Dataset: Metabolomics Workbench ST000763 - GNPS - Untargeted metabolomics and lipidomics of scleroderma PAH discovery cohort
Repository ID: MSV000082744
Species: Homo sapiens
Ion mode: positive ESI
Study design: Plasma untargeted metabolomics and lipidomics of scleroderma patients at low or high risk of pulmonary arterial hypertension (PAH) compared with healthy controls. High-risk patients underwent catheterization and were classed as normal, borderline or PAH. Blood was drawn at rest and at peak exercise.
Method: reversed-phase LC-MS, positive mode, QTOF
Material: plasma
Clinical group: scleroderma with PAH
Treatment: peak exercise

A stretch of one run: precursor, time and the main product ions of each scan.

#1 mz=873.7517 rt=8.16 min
(815.696,100) (873.742,24) (184.073,14)

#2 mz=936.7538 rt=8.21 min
(878.691,100) (851.683,34) (936.742,31) (184.073,5) (838.684,4) (792.616,4)

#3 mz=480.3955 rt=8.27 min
(480.393,100) (88.113,80) (89.116,38) (90.118,4) (281.058,2)

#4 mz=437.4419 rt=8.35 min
(88.113,100) (437.444,71) (392.290,63) (149.024,29) (350.338,23) (420.314,13) (167.034,12) (262.144,8) (150.024,8) (338.343,6)
(280.164,5) (256.961,5) (150.034,4) (255.153,4) (84.082,3) (350.184,3) (350.205,3) (89.116,2)

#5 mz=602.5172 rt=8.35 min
(602.516,100) (88.113,39) (384.324,2) (212.141,1) (370.357,1)

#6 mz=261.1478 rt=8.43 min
(98.976,100) (158.997,65) (160.038,47) (88.112,31) (140.003,29) (159.035,26) (201.024,22) (99.979,22) (141.002,22) (141.039,13)
(159.998,10) (139.991,9) (102.100,8) (219.138,8) (189.159,7) (140.013,6) (55.001,4) (160.006,3) (124.126,3)

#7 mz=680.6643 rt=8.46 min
(680.665,100) (663.453,14) (59.063,10) (607.390,4) (551.326,3) (604.603,3) (495.263,3) (381.301,1) (663.573,1) (383.318,1)
(622.609,1) (264.267,1) (369.351,1) (662.651,1) (439.201,1)

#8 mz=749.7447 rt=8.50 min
(749.748,100) (102.128,33) (632.625,10) (650.641,5) (630.623,4) (430.329,3) (631.617,3) (88.113,3) (460.304,2) (630.602,2)
(689.562,2) (689.540,2) (262.256,2) (432.343,2) (649.624,2) (648.638,2) (714.697,2) (732.677,1) (731.577,1) (731.714,1)
(101.113,1) (184.075,1) (630.643,1) (321.213,1) (309.291,1) (264.266,1) (405.242,1) (648.605,1) (612.616,1) (608.567,1)

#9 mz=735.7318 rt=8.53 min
(735.732,100) (88.113,29) (630.618,19) (648.625,8) (262.252,3) (618.615,2) (612.607,1) (636.627,1) (600.603,1)

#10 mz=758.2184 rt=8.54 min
(758.220,100) (281.050,16) (503.104,13) (429.087,9) (341.018,7) (355.070,5) (415.037,5) (221.084,3) (147.066,1) (184.073,1)
(326.966,1) (207.032,1) (295.103,1) (475.004,1) (267.002,1) (755.792,1) (445.124,1)

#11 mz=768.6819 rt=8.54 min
(768.686,100) (282.280,21) (389.306,12) (88.114,11) (706.607,10) (579.542,9) (627.536,6) (184.073,5) (640.483,4) (751.529,4)
(751.680,4) (653.537,3) (670.600,3) (308.295,2) (686.619,2) (310.305,2) (710.557,2) (627.512,2) (750.595,1) (369.343,1)
(537.431,1) (750.543,1) (670.570,1) (389.283,1) (363.297,1) (658.489,1)

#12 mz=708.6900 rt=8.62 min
(708.695,100) (88.113,16) (59.064,15) (593.578,9) (386.345,6) (593.512,6) (579.537,6) (667.311,5) (387.357,4) (650.665,4)
(607.588,3) (691.469,3) (667.253,3) (667.358,3) (663.470,3) (275.235,2) (667.221,2) (265.271,2) (593.545,2) (667.338,1)
(673.626,1) (651.210,1) (607.509,1) (413.281,1)

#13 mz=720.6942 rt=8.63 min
(720.689,100) (579.533,21) (59.063,6) (605.549,6) (619.623,5) (369.354,5) (703.701,3) (88.115,3) (703.563,3) (313.140,3)
(685.672,2) (658.821,2) (283.285,2) (317.204,1) (644.638,1) (184.076,1) (340.309,1) (601.598,1) (149.025,1) (81.073,1)
(703.658,1) (662.627,1) (645.654,1)

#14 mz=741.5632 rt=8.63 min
(741.563,100) (659.612,48) (282.278,20) (283.283,11) (362.278,11) (361.272,10) (102.126,5) (700.558,3) (668.632,3) (413.271,2)
(646.584,2) (59.064,2) (658.622,2) (668.662,1) (74.097,1) (350.343,1) (632.635,1)

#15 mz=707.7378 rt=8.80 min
(707.734,100) (88.114,22) (620.633,7) (690.726,7) (667.253,6) (672.591,6) (337.275,5) (690.593,5) (630.532,5) (369.352,4)
(648.544,4) (621.628,4) (338.280,3) (690.716,3) (339.253,3) (644.644,3) (592.568,2) (59.061,2) (690.643,2) (690.692,2)
(413.280,1) (672.616,1) (649.547,1) (644.625,1) (102.134,1) (59.066,1) (368.334,1) (323.331,1) (255.222,1) (89.118,1)
(608.649,1)

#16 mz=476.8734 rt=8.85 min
(460.288,100) (394.225,64) (398.845,39) (348.001,24) (458.859,21) (88.114,20) (338.832,18) (459.269,14) (86.096,13) (294.870,6)
(59.061,5) (86.103,3)

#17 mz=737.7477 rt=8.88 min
(737.746,100) (88.114,57) (632.632,40) (650.642,18) (264.268,7) (614.622,3) (735.395,2) (282.279,1)

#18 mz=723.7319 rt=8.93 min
(723.731,100) (632.632,30) (608.562,19) (663.452,17) (650.648,9) (88.114,7) (607.397,5) (370.352,5) (264.265,5) (74.098,5)
(706.490,3) (636.651,3) (664.460,3) (369.356,3) (705.685,2) (551.324,2) (89.117,2) (59.065,2) (102.130,2) (688.612,2)
(650.676,2) (636.625,2) (282.277,2) (599.921,2) (618.632,2) (337.178,1) (721.472,1) (706.602,1) (626.529,1) (619.846,1)
(583.764,1) (426.318,1) (407.370,1) (721.303,1) (706.525,1) (614.626,1)

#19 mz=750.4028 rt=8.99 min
(709.378,100) (750.404,19) (88.113,3)

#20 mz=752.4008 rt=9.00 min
(711.375,100) (752.404,19) (88.113,12) (647.655,7) (665.660,4) (710.383,3)

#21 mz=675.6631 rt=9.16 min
(640.625,100) (360.351,44) (675.663,14) (658.638,5)

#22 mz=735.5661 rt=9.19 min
(735.570,100) (369.349,8) (680.618,8) (88.113,7) (370.356,6) (610.252,5) (636.664,4) (672.589,3) (667.238,3) (184.072,3)
(700.642,3) (642.640,2) (697.585,2) (367.219,2) (356.976,2) (718.735,2) (700.713,2) (327.074,1) (338.244,1) (495.464,1)
(609.239,1) (89.116,1) (717.594,1) (717.643,1) (77.969,1) (391.278,1) (717.619,1) (700.620,1) (328.082,1) (648.665,1)
(642.615,1) (368.343,1) (367.339,1) (436.380,1) (718.702,1) (670.342,1)

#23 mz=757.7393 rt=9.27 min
(757.740,100) (100.113,16) (697.591,13) (337.238,4) (739.724,2) (389.266,2) (338.249,2) (338.235,1) (696.575,1) (669.578,1)
(83.086,1) (356.262,1) (184.069,1)

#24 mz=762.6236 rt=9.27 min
(680.617,100) (465.393,40) (601.520,27) (463.379,25) (491.405,15) (573.484,11) (545.449,11) (517.424,10) (745.633,9) (547.472,8)
(519.438,7) (575.506,7) (467.405,6) (489.398,6) (184.070,6) (702.597,4) (493.425,3) (343.256,2) (261.225,2)

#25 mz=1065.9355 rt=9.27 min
(391.282,100) (640.625,99) (1048.861,50) (279.160,44) (675.654,44) (639.311,36) (1048.833,19) (184.071,13) (310.313,13) (149.022,13)
(675.692,13) (1048.908,13) (658.641,13) (408.315,12) (282.278,11) (1005.477,9) (167.033,8) (311.307,5) (669.611,5) (641.587,5)
(261.158,5) (140.118,4) (978.817,3) (675.629,3) (579.535,2) (483.474,2)

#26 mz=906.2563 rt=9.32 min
(906.257,100) (429.087,16) (355.069,11) (341.017,4) (281.050,3) (221.084,3) (503.104,1) (889.229,1) (295.102,1) (415.036,1)
(207.031,1) (651.143,1) (577.126,1) (266.998,1) (369.123,1)

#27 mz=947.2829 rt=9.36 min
(947.285,100) (59.064,4) (862.603,4) (887.539,2) (880.498,2) (887.598,2) (885.503,1) (884.290,1) (862.641,1) (791.578,1)
(817.606,1) (335.118,1) (903.248,1) (889.674,1) (887.461,1) (886.562,1)

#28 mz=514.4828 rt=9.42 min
(514.477,100) (88.114,83) (413.257,24) (413.277,15) (102.132,10) (497.399,7) (212.955,5) (149.025,4) (427.232,2)

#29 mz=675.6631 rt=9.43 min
(640.627,100) (360.351,15) (675.664,13) (658.639,2)

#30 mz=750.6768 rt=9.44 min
(750.666,100) (88.114,14) (549.492,7) (451.381,3) (715.595,2) (493.419,2) (479.415,2) (494.492,2) (477.391,2) (505.432,2)
(521.453,2) (550.553,1) (491.400,1) (445.293,1) (733.618,1) (313.284,1) (507.429,1) (568.566,1) (563.519,1) (463.369,1)
(715.643,1) (715.675,1) (453.394,1) (563.500,1) (709.379,1) (663.642,1)

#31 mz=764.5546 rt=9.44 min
(579.534,100) (617.186,43) (102.129,36) (88.113,11) (547.466,9) (493.433,8) (729.741,7) (413.271,5) (679.612,5) (465.395,5)
(549.476,4) (747.743,4) (746.602,4) (723.365,3) (704.547,3) (667.271,3) (519.458,3) (184.074,3) (431.292,3) (747.618,3)
(729.636,3) (729.670,3) (705.504,3) (623.494,2) (467.459,2)

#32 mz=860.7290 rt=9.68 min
(860.720,100) (549.486,40) (551.503,13) (843.708,9) (577.516,3) (587.459,3) (573.484,2) (88.113,1) (843.850,1) (825.701,1)
(601.515,1) (313.274,1) (561.459,1) (547.472,1)

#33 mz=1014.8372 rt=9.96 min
(1014.844,100) (88.114,10) (850.707,7) (954.686,4) (955.681,3) (997.646,3) (929.769,2) (847.518,2) (876.712,1) (997.729,1)
(979.972,1) (954.642,1) (980.016,1) (929.811,1) (910.716,1) (907.635,1) (875.721,1) (929.725,1) (853.749,1) (600.526,1)
(599.485,1) (577.518,1)

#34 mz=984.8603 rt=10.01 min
(902.722,100) (899.707,46) (926.735,13) (88.113,7) (926.703,5) (925.684,4) (967.769,3) (625.509,3) (899.783,2)

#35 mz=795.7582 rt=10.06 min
(522.459,100) (496.443,88) (550.491,79) (578.521,61) (521.455,53) (495.440,52) (549.487,37) (524.474,32) (577.518,18) (523.472,17)
(552.504,12) (494.428,7) (606.552,5) (778.699,5) (551.503,5) (493.426,5) (793.187,2)

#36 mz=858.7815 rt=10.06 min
(561.485,100) (599.501,75) (841.725,46) (563.501,32) (559.471,26) (601.517,18) (573.486,17) (587.500,13) (585.487,13) (575.501,7)
(823.712,6) (261.220,4) (263.236,3) (577.517,3) (571.471,3) (337.273,2)

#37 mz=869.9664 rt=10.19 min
(782.557,100) (855.739,52) (88.112,13) (184.070,11) (598.584,7) (588.564,7) (578.523,7) (577.515,7) (570.546,7) (264.267,4)

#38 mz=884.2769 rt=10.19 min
(884.281,100) (579.822,31) (563.502,23) (612.888,17) (580.829,17) (611.880,14) (867.738,12) (866.824,11) (613.900,9) (599.504,8)
(581.832,7) (585.491,7) (611.493,5) (589.533,4) (611.854,4) (625.505,4) (269.227,4) (561.506,4) (587.479,3) (625.540,2)
(611.516,2) (575.517,2) (551.490,2) (591.537,2) (287.246,2) (613.853,2) (603.532,2) (585.452,2) (580.852,2) (565.530,2)
(613.491,1) (589.504,1) (580.864,1) (578.827,1) (575.494,1) (171.118,1)

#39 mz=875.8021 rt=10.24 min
(578.517,100) (579.523,89) (858.751,83) (602.514,81) (601.508,78) (576.500,72) (577.510,69) (580.527,68) (575.494,57) (600.505,34)
(574.490,25) (840.739,14) (604.529,12) (603.525,12) (262.224,8) (599.502,6) (261.221,6) (573.486,6) (340.291,6) (872.980,6)
(314.277,5) (263.230,5) (339.287,4) (244.214,4) (313.273,4) (243.210,4)

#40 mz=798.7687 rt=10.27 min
(525.477,100) (524.475,93) (553.508,56) (552.506,44) (523.472,27) (551.504,12) (391.284,10) (496.443,8) (497.449,7) (581.538,5)
(580.533,3) (495.435,3) (149.023,2)
